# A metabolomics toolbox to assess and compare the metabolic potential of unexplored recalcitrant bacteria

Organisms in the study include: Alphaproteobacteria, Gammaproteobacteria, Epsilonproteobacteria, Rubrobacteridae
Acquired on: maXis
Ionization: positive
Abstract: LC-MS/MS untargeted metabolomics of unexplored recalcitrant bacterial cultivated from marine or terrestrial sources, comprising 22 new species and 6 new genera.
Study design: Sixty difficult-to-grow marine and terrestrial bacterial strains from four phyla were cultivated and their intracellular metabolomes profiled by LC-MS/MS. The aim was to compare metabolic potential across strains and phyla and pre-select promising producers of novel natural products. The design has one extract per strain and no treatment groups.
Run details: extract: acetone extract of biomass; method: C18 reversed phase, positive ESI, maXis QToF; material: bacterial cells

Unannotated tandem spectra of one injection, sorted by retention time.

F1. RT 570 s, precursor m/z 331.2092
329.1935 101
331.2093 999

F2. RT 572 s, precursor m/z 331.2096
329.1938 118
331.2095 999

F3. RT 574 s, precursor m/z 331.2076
329.1936 157
331.2092 999

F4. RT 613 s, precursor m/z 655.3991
199.1334 102
612.3937 999
613.3959 312
614.3978 47

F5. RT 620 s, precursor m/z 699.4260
89.0594 45
154.1224 50
199.1323 134
656.4198 999
657.4231 346
658.4257 78
699.4256 41

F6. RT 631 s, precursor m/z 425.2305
215.1294 36
395.2148 999
395.7172 354
396.2183 125

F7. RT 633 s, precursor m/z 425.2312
395.2139 999
395.7158 407
396.2171 104

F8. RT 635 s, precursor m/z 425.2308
395.2146 999
395.7159 339
396.2178 131

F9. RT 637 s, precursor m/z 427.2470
67.0538 41
89.0594 44
91.0537 35
109.1005 55
154.1223 328
155.1252 35
395.2133 126
395.7142 76
405.7437 999
406.2452 307
406.7466 108

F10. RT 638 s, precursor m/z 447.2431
185.1170 31
417.2266 999
417.7282 391
418.2284 110
418.7305 33

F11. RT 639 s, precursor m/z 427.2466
67.0538 47
91.0540 39
109.1008 54
133.0854 29
137.0962 32
154.1225 408
155.1258 63
181.1216 35
197.1276 32
198.1488 45
224.1270 36
395.2137 33
395.7148 29
405.7440 999
406.2455 415
406.7475 124

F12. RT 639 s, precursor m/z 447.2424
185.1173 31
417.2269 999
417.7288 456
418.2296 118
418.7321 26

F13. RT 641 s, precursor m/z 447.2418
154.1215 40
417.2271 999
417.7292 359
418.2295 123
427.7574 130
428.2581 47

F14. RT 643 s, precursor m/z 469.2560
215.1275 49
439.2396 999
439.7415 427
440.2429 104
440.7438 33

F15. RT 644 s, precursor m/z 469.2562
439.2399 999
439.7420 365
440.2437 128

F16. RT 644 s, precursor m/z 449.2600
67.0538 30
89.0592 35
109.1007 36
154.1224 217
155.1263 32
417.2271 103
417.7291 50
427.7566 999
428.2588 376
428.7600 135
429.2627 38

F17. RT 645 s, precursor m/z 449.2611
89.0594 37
109.1008 39
154.1226 313
198.1475 51
417.2264 63
427.7571 999
428.2586 518
428.7603 132

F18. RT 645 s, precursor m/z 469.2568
439.2403 999
439.7418 396
440.2441 131
440.7453 26

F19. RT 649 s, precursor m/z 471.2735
67.0535 47
91.0534 42
154.1218 224
198.1485 37
439.2410 177
439.7394 73
440.2438 39
449.7694 999
450.2712 435
450.7715 133
451.2745 50

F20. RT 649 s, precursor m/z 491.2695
185.1169 72
449.7693 30
461.2528 999
461.7546 450
462.2569 133
462.7552 24

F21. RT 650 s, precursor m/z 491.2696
185.1169 59
449.7719 34
461.2527 999
461.7547 439
462.2563 129
462.7544 26

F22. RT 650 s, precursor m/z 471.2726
154.1223 161
439.2397 61
439.7418 56
449.7700 999
450.2711 440
450.7713 118

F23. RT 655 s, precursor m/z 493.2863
154.1228 147
461.2534 119
461.7548 54
471.7835 999
472.2853 421
472.7850 173

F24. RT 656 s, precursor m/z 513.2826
471.7868 40
472.2854 46
483.2664 999
483.7685 508
484.2711 141

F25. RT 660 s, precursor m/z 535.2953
185.1174 138
493.7951 53
505.2792 999
505.7808 532
506.2829 164
506.7843 50

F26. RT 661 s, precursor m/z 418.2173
416.2332 61
418.2170 999

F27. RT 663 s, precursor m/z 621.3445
621.3441 999

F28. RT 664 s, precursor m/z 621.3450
621.3448 999

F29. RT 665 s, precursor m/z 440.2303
440.2293 999

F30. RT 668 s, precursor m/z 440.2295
439.2216 55
440.2291 999
